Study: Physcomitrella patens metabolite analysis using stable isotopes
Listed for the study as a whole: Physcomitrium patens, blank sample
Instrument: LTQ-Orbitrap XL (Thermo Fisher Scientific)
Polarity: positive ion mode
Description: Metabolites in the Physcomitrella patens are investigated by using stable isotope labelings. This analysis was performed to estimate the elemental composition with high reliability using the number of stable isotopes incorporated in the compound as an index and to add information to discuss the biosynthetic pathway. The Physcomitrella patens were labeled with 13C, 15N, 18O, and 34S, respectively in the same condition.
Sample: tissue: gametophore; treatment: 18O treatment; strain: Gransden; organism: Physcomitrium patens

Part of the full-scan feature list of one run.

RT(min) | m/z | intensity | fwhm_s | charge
12.88 | 402.161 | 1.5e4 | 19 | -
12.92 | 311.281 | 3.9e4 | 10 | 1
12.92 | 284.099 | 3.5e4 | 12 | -
12.92 | 156.144 | 3.0e4 | 10 | -
12.96 | 517.178 | 7.8e4 | 17 | 1
12.96 | 213.127 | 3.5e4 | 15 | -
12.96 | 383.145 | 2.6e4 | 12 | 1
12.96 | 258.145 | 2.6e4 | 10 | -
12.96 | 163.644 | 1.5e4 | 10 | -
12.96 | 473.177 | 1.4e4 | 17 | 1
13.00 | 298.113 | 7.2e4 | 12 | 1
13.00 | 557.122 | 4.7e4 | 20 | 1
13.00 | 149.136 | 3.3e4 | 10 | -
13.00 | 297.265 | 3.2e4 | 10 | -
13.00 | 430.134 | 1.9e4 | 17 | 1
13.00 | 189.123 | 1.9e4 | 12 | -
13.00 | 189.131 | 1.9e4 | 10 | -
13.04 | 323.069 | 2.1e4 | 15 | 1
13.12 | 284.134 | 8.9e4 | 12 | 1
13.12 | 267.108 | 2.1e4 | 12 | -
13.12 | 510.182 | 1.8e4 | 17 | -
13.21 | 302.069 | 2.2e4 | 10 | -
13.21 | 173.160 | 1.5e4 | 10 | -
13.21 | 237.150 | 1.4e4 | 10 | 3
13.24 | 232.027 | 2.8e4 | 10 | -
13.24 | 646.220 | 1.9e4 | 15 | 1
13.29 | 294.599 | 7.7e4 | 15 | 2
13.29 | 367.117 | 4.5e4 | 12 | -
13.29 | 494.198 | 4.1e4 | 17 | 1
13.29 | 369.121 | 3.5e4 | 12 | -
13.29 | 188.141 | 2.6e4 | 10 | 2
13.29 | 188.092 | 2.4e4 | 12 | -
13.29 | 171.029 | 2.4e4 | 12 | -
13.33 | 186.956 | 1.2e5 | 27 | 1
13.33 | 182.985 | 1.2e5 | 44 | 1
13.33 | 250.051 | 1.2e5 | 251 | 1
13.33 | 195.088 | 8.6e4 | 38 | -
13.33 | 116.053 | 3.6e4 | 100 | -
13.33 | 209.024 | 2.1e4 | 183 | -
13.33 | 178.027 | 1.8e4 | 256 | -
13.33 | 151.096 | 1.5e4 | 42 | -
13.33 | 196.154 | 1.5e4 | 40 | -
13.33 | 194.118 | 1.5e4 | 27 | -
13.37 | 279.004 | 8.9e4 | 230 | -
13.37 | 268.061 | 5.3e4 | 223 | 1
13.37 | 233.980 | 4.3e4 | 54 | -
13.37 | 112.018 | 2.3e4 | 10 | -
13.37 | 234.977 | 2.3e4 | 58 | -
13.37 | 351.122 | 2.1e4 | 12 | -
13.37 | 572.735 | 1.4e4 | 8 | -
13.41 | 348.129 | 1.4e5 | 15 | 1
13.41 | 141.959 | 6.2e4 | 105 | -
13.41 | 110.020 | 5.4e4 | 112 | -
13.41 | 352.137 | 3.6e4 | 15 | 1
13.45 | 171.149 | 1.2e5 | 45 | -
13.45 | 119.107 | 5.7e4 | 103 | -
13.45 | 204.154 | 3.5e4 | 12 | 2
13.45 | 579.886 | 2.0e4 | 10 | 3
13.45 | 113.964 | 1.9e4 | 206 | -
13.45 | 169.050 | 1.9e4 | 12 | -
13.45 | 279.107 | 1.4e4 | 12 | -
13.45 | 151.035 | 1.4e4 | 226 | -
13.49 | 204.027 | 6.6e4 | 297 | 1
13.53 | 314.145 | 1.3e5 | 11 | 1
13.53 | 163.133 | 5.8e4 | 159 | -
13.53 | 111.020 | 4.9e4 | 26 | -
13.53 | 496.160 | 4.5e4 | 11 | 1
13.53 | 297.118 | 2.5e4 | 9 | -
13.53 | 370.153 | 2.1e4 | 9 | -
13.53 | 112.018 | 1.7e4 | 9 | -
13.53 | 135.065 | 1.4e4 | 9 | -
13.57 | 302.069 | 6.2e4 | 13 | 1
13.57 | 367.117 | 4.5e4 | 13 | 1
13.57 | 369.121 | 4.5e4 | 13 | 1
13.57 | 460.203 | 2.3e4 | 17 | 1
13.61 | 510.193 | 2.7e4 | 12 | 1
13.61 | 642.224 | 1.9e4 | 22 | 1
13.64 | 260.139 | 4.3e4 | 7 | 1
13.64 | 316.202 | 3.9e4 | 10 | 1
13.64 | 189.645 | 2.9e4 | 18 | -
13.64 | 365.156 | 1.9e4 | 10 | -
13.64 | 167.013 | 1.9e4 | 107 | -
13.64 | 288.207 | 1.9e4 | 7 | 1
13.67 | 188.137 | 4.9e4 | 12 | 2
13.67 | 188.135 | 3.1e4 | 10 | 2
13.73 | 442.138 | 1.6e4 | 11 | 1
13.73 | 253.082 | 1.6e4 | 9 | -
13.76 | 400.145 | 2.1e4 | 11 | -
13.79 | 375.283 | 3.9e4 | 9 | -
13.79 | 302.186 | 3.7e4 | 9 | 1
13.79 | 176.032 | 1.7e4 | 147 | -
13.79 | 375.259 | 1.4e4 | 17 | -
13.82 | 579.886 | 5.9e4 | 9 | 3
13.82 | 188.146 | 3.5e4 | 9 | 2
13.85 | 655.391 | 8.0e4 | 9 | 1
13.85 | 328.199 | 2.2e4 | 9 | 2
13.88 | 281.123 | 1.1e5 | 11 | 1
13.88 | 119.070 | 4.8e4 | 9 | -
13.88 | 179.168 | 4.1e4 | 19 | 2
13.88 | 386.653 | 3.1e4 | 9 | 2
13.88 | 772.298 | 3.0e4 | 11 | 1
13.88 | 326.181 | 2.7e4 | 9 | -
13.88 | 189.145 | 2.7e4 | 11 | -
13.88 | 101.060 | 2.4e4 | 9 | -
13.91 | 851.352 | 3.5e4 | 9 | 1
13.91 | 482.175 | 2.9e4 | 12 | 1
13.91 | 301.092 | 2.4e4 | 19 | 1
13.91 | 463.145 | 2.4e4 | 11 | 1
13.91 | 179.157 | 1.5e4 | 16 | -
13.97 | 179.156 | 2.0e4 | 12 | 2
13.97 | 179.158 | 1.8e4 | 14 | 2
14.00 | 179.174 | 1.6e4 | 10 | 2
14.03 | 386.129 | 8.4e4 | 10 | 1
14.03 | 179.664 | 7.4e4 | 8 | 2
14.03 | 170.652 | 6.2e4 | 14 | 2
14.03 | 321.112 | 4.7e4 | 10 | -
14.03 | 286.249 | 1.4e4 | 14 | -
14.03 | 163.142 | 1.4e4 | 20 | -
14.05 | 266.223 | 6.4e4 | 18 | -
14.05 | 163.651 | 5.5e4 | 18 | 2
14.05 | 370.153 | 2.2e4 | 8 | -
14.05 | 605.229 | 2.1e4 | 11 | 1
14.08 | 480.171 | 1.0e5 | 18 | 1
14.08 | 622.255 | 2.9e4 | 9 | 1
14.08 | 635.423 | 2.9e4 | 13 | -
14.08 | 325.307 | 2.6e4 | 20 | -
14.08 | 323.127 | 1.5e4 | 9 | -
14.08 | 325.276 | 1.5e4 | 18 | -
14.11 | 311.134 | 5.2e4 | 9 | 1
14.11 | 149.081 | 3.4e4 | 11 | -
14.11 | 188.643 | 2.0e4 | 11 | -
14.11 | 460.203 | 1.7e4 | 11 | -
14.11 | 544.224 | 1.6e4 | 11 | -
14.18 | 119.070 | 9.4e4 | 6 | 1
14.18 | 325.309 | 1.9e4 | 11 | -
14.18 | 163.143 | 1.6e4 | 7 | 2
14.18 | 163.162 | 1.4e4 | 18 | 2
14.21 | 210.160 | 6.3e4 | 18 | 1
14.21 | 252.207 | 6.0e4 | 11 | 1
14.21 | 158.961 | 5.4e4 | 47 | -
14.21 | 325.289 | 5.3e4 | 18 | -
14.21 | 325.304 | 4.5e4 | 19 | 1
14.21 | 163.655 | 3.0e4 | 12 | -
14.21 | 238.228 | 1.8e4 | 18 | -
14.21 | 325.280 | 1.6e4 | 11 | -
14.24 | 101.060 | 1.4e5 | 10 | -
14.24 | 144.048 | 1.3e5 | 6 | 1
14.24 | 158.003 | 1.1e5 | 54 | -
14.24 | 281.123 | 6.4e4 | 12 | 1
14.24 | 605.412 | 2.6e4 | 9 | 1
14.24 | 188.538 | 2.2e4 | 12 | -
14.24 | 303.105 | 2.1e4 | 10 | -
14.24 | 561.239 | 1.6e4 | 8 | -
14.24 | 578.266 | 1.5e4 | 10 | -
14.24 | 496.160 | 1.5e4 | 9 | -
14.27 | 326.181 | 3.1e4 | 12 | 1
14.30 | 173.136 | 9.0e4 | 20 | 2
14.34 | 322.113 | 1.3e5 | 9 | 1
14.34 | 195.088 | 8.6e4 | 70 | -
14.34 | 665.269 | 6.7e4 | 9 | 2
14.34 | 305.087 | 5.3e4 | 9 | -
14.34 | 642.224 | 5.1e4 | 9 | 1
14.34 | 487.166 | 4.1e4 | 11 | 1
14.34 | 325.113 | 3.7e4 | 11 | -
14.34 | 223.660 | 2.4e4 | 14 | 2
14.34 | 350.144 | 1.4e4 | 9 | -
14.38 | 479.187 | 4.4e4 | 10 | 1
14.38 | 181.073 | 3.0e4 | 10 | 2
14.38 | 230.024 | 2.2e4 | 15 | -
14.38 | 144.102 | 2.0e4 | 10 | -
14.42 | 345.265 | 1.1e5 | 16 | 1
14.42 | 111.020 | 9.9e4 | 12 | -
14.42 | 189.149 | 8.6e4 | 15 | 2
14.42 | 305.001 | 6.8e4 | 10 | -
14.42 | 199.988 | 6.5e4 | 12 | -
14.42 | 377.291 | 4.9e4 | 15 | 1
14.42 | 230.985 | 4.3e4 | 15 | -
14.42 | 112.018 | 3.7e4 | 10 | -
14.42 | 493.130 | 3.5e4 | 12 | 1
14.42 | 258.977 | 2.7e4 | 10 | -
14.42 | 263.975 | 2.4e4 | 10 | -
14.42 | 184.986 | 2.3e4 | 10 | -
14.46 | 121.086 | 7.5e4 | 8 | 1
14.46 | 102.091 | 5.0e4 | 132 | -
14.46 | 706.276 | 2.9e4 | 10 | -
14.46 | 245.066 | 2.8e4 | 10 | -
14.46 | 113.132 | 1.8e4 | 30 | -
14.50 | 357.268 | 1.3e5 | 17 | 1
14.50 | 632.289 | 8.5e4 | 10 | 1
14.50 | 222.171 | 3.3e4 | 13 | -
14.50 | 544.224 | 1.8e4 | 10 | -
14.55 | 171.149 | 1.3e5 | 57 | 1
14.55 | 312.155 | 7.8e4 | 10 | 1
14.55 | 138.112 | 2.9e4 | 13 | -
14.55 | 286.074 | 1.9e4 | 10 | -
14.59 | 182.985 | 9.4e4 | 119 | 1
14.59 | 288.079 | 1.4e4 | 10 | -
14.63 | 563.730 | 4.8e4 | 14 | 2
14.63 | 456.154 | 2.9e4 | 12 | -
14.63 | 426.179 | 1.7e4 | 10 | -
